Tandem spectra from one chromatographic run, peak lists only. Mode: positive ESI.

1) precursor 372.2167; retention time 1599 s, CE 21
DOMINANT: m/z 356.0718 60.0809
MAJOR: m/z 259.1775 357.0678 301.2536 123.1663 88.9927

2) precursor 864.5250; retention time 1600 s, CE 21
DOMINANT: m/z 864.5258
MINOR: m/z 105.0700 133.0860 562.3337 462.6916 95.9857 671.3705

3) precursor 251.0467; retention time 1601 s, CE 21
DOMINANT: m/z 251.0468
TRACE: m/z 85.9970 98.9843 84.0037 76.0325 233.1917

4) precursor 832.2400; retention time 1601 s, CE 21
DOMINANT: m/z 832.2352
MAJOR: m/z 355.0705
MINOR: m/z 299.0615 281.0504 221.0842 415.0354 341.0174 285.0097

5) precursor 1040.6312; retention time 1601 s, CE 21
DOMINANT: m/z 1040.6287
MAJOR: m/z 203.0852
MINOR: m/z 133.0860 329.1897 459.6989 403.3982 276.9496

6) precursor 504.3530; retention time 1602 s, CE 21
DOMINANT: m/z 102.1276
MINOR: m/z 504.3571 89.0600 131.0872 56.9132

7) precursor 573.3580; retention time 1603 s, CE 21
DOMINANT: m/z 573.3560
MINOR: m/z 133.0859 512.8207 560.4331 289.0416 568.0306 300.8939 169.0067

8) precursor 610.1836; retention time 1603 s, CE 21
DOMINANT: m/z 610.1843 355.0701
MINOR: m/z 588.7775 239.0940 377.8868 307.9171 281.0508 363.0462 446.4100 294.7537 464.8134 244.2730

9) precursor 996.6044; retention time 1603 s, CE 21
DOMINANT: m/z 996.6039
MINOR: m/z 133.0860 105.0700 329.1900 849.2197 209.2662 290.9958 691.1585 183.7869
TRACE: m/z 717.0187 561.9467

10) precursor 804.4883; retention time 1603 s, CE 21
DOMINANT: m/z 804.4877
MAJOR: m/z 413.2660 414.2695
MINOR: m/z 133.0858 105.0700 89.0600 189.8576 218.9460 409.4616

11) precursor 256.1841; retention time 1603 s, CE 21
DOMINANT: m/z 256.1844
MINOR: m/z 194.0094
TRACE: m/z 88.0757

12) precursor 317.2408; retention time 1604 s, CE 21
DOMINANT: m/z 102.1277
MINOR: m/z 182.0533 65.0622 241.2059 84.8722 164.1026

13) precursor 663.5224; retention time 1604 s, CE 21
DOMINANT: m/z 495.2664 551.3279 607.3915
MAJOR: m/z 366.1720 647.1635
MINOR: m/z 129.1734 73.9659 83.0157 410.8983 222.9234 219.0592 462.8765

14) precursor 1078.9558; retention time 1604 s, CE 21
DOMINANT: m/z 123.0952 806.8222 997.6039 759.9097 226.8915

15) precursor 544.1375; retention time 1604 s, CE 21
DOMINANT: m/z 544.1379
MINOR: m/z 227.0837 102.1279 88.1122 167.9939 387.3103 75.9506 105.0700 89.0593
TRACE: m/z 475.7835 141.1286

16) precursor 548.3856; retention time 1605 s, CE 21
DOMINANT: m/z 74.0964
MAJOR: m/z 548.3861
MINOR: m/z 371.8675 180.3190 157.7510 200.2657 97.3199

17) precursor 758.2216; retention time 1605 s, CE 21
DOMINANT: m/z 758.2216
MINOR: m/z 299.0618 415.0370 203.0850 503.1071 281.0508 429.0884 355.0699 359.0284 221.0846 184.0735 149.0450 341.0186
TRACE: m/z 239.0952 102.0148 505.4943 278.1632 110.9527

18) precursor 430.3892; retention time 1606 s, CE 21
DOMINANT: m/z 430.3894
MAJOR: m/z 158.9641 311.2950
MINOR: m/z 98.9842 64.9775
TRACE: m/z 177.0696 165.9816 116.9435 294.2354

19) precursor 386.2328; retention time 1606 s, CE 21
DOMINANT: m/z 96.0647 76.9354 162.0667 118.0419 73.0740 194.8458 298.3715

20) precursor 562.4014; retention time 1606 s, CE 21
DOMINANT: m/z 88.1121
MINOR: m/z 562.4023 203.0851

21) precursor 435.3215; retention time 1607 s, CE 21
DOMINANT: m/z 239.1491 124.8803 324.0567 68.9553 286.8652 77.9296

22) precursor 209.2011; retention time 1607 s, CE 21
DOMINANT: m/z 209.2012
TRACE: m/z 149.0235

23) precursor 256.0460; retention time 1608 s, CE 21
DOMINANT: m/z 256.0458 194.0095

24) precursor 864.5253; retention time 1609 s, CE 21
DOMINANT: m/z 864.5245
MINOR: m/z 105.0699 133.0860 177.1124 390.0538 253.2384 96.9728 547.1031 211.0559 123.8419 487.1933 97.0455

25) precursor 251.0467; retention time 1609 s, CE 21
DOMINANT: m/z 251.0467
TRACE: m/z 60.9329 89.9074

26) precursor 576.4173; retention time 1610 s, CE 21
DOMINANT: m/z 102.1277
MAJOR: m/z 576.4175
TRACE: m/z 85.1013

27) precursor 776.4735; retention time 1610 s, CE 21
DOMINANT: m/z 776.4735
MINOR: m/z 133.0859 105.0699 89.0596 202.0654 373.2136 551.3195 755.8269 118.9394 477.5230

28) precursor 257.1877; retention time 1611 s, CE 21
DOMINANT: m/z 257.2668
MINOR: m/z 257.1881
TRACE: m/z 256.2634 257.0497

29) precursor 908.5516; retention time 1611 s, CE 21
DOMINANT: m/z 908.5496
MINOR: m/z 112.9856 311.0432 674.2103 337.3595 412.3564 202.0673 198.2152

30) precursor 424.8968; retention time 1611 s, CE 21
DOMINANT: m/z 158.9639 424.8951
MAJOR: m/z 239.1493 407.3359
MINOR: m/z 90.9767 288.9214 64.9775 411.1212 365.1921 177.9408 334.2057 329.1017 92.9902 379.2451

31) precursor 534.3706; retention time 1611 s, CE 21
DOMINANT: m/z 534.3743 60.0808
MINOR: m/z 80.9477 139.1822 123.0775 135.9378

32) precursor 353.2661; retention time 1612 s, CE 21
DOMINANT: m/z 353.2662
MINOR: m/z 80.9479 158.9640
TRACE: m/z 119.9728

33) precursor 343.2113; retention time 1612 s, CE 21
DOMINANT: m/z 304.9796 304.2502 78.9391 251.7992

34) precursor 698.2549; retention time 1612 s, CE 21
DOMINANT: m/z 698.2539
MAJOR: m/z 221.0847 295.1024 369.1236
MINOR: m/z 356.6539 377.9979 426.8465 158.9642 223.2269 236.0530 73.9209 243.8110

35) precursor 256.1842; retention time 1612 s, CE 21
DOMINANT: m/z 256.2634
MINOR: m/z 256.1844
TRACE: m/z 256.0463

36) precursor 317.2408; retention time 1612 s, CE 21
DOMINANT: m/z 102.1275
MINOR: m/z 174.8565 249.1443

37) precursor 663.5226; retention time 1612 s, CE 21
DOMINANT: m/z 551.3275 495.2659 607.3911
MINOR: m/z 102.1280 220.7671 426.2993 324.6961 451.8319 455.5456 429.9906

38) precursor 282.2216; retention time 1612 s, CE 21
DOMINANT: m/z 282.2217
TRACE: m/z 152.1668

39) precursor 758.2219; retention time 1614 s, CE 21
DOMINANT: m/z 758.2216
MAJOR: m/z 299.0616
MINOR: m/z 281.0517 359.0280 503.1054 415.0371 355.0699 184.0733 429.0885 149.0447 225.0432
TRACE: m/z 221.0838 341.0176 174.9784 199.9963 305.0634 617.4151

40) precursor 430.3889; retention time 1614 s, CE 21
DOMINANT: m/z 430.3889 158.9640
MAJOR: m/z 311.2943
MINOR: m/z 360.0269 64.9775 60.0808
TRACE: m/z 342.0184 122.8417 136.9174 236.0628 135.0218 108.8914 266.0234 185.7823 83.9326 62.0511

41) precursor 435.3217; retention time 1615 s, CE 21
DOMINANT: m/z 133.0857 117.1010 265.1332 299.9280

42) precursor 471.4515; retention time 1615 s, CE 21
DOMINANT: m/z 88.1122
MAJOR: m/z 282.1174 211.9298 251.3121 259.2841 405.3215 160.9603 250.8750 253.9641 183.9536 153.0563

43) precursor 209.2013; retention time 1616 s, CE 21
DOMINANT: m/z 209.2010
TRACE: m/z 149.0232

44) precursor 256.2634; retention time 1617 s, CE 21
DOMINANT: m/z 256.2631
TRACE: m/z 88.0757

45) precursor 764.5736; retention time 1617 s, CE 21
DOMINANT: m/z 102.1276
MAJOR: m/z 764.5718
MINOR: m/z 158.9640 624.7499 718.2505 201.8542 200.8472 128.1301 440.8385 82.0260 80.9100

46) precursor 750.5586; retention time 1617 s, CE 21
DOMINANT: m/z 88.1121 203.0852 750.5602
MINOR: m/z 622.1965 222.7969

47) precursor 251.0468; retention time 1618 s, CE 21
DOMINANT: m/z 251.0468
TRACE: m/z 51.9312 117.9551 223.0759 149.0235 51.9957

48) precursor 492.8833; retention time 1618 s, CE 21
DOMINANT: m/z 102.1276
MINOR: m/z 103.1310
TRACE: m/z 85.1012

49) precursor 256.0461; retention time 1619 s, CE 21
DOMINANT: m/z 88.0756 194.0093 256.0456

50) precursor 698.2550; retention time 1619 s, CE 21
DOMINANT: m/z 624.7878 595.3102 667.9078 191.1982

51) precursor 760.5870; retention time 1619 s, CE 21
DOMINANT: m/z 760.5828 184.0733
MINOR: m/z 299.0613 431.0883 281.0514 505.1065 301.0609 572.7842 96.8797 149.0448 357.0685 415.0370 253.8525 359.0252 228.7994 154.8013 282.0522 360.0278 467.7929

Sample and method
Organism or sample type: Homo sapiens; human cytomegalovirus
Mass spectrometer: Thermo Orbitrap Exploris 240
Time: 72 hours post infection
Material: cultured primary fibroblast cells
Method: positive mode, reversed phase C18
Strain: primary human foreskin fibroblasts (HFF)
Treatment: HCMV infection with vehicle (water)
This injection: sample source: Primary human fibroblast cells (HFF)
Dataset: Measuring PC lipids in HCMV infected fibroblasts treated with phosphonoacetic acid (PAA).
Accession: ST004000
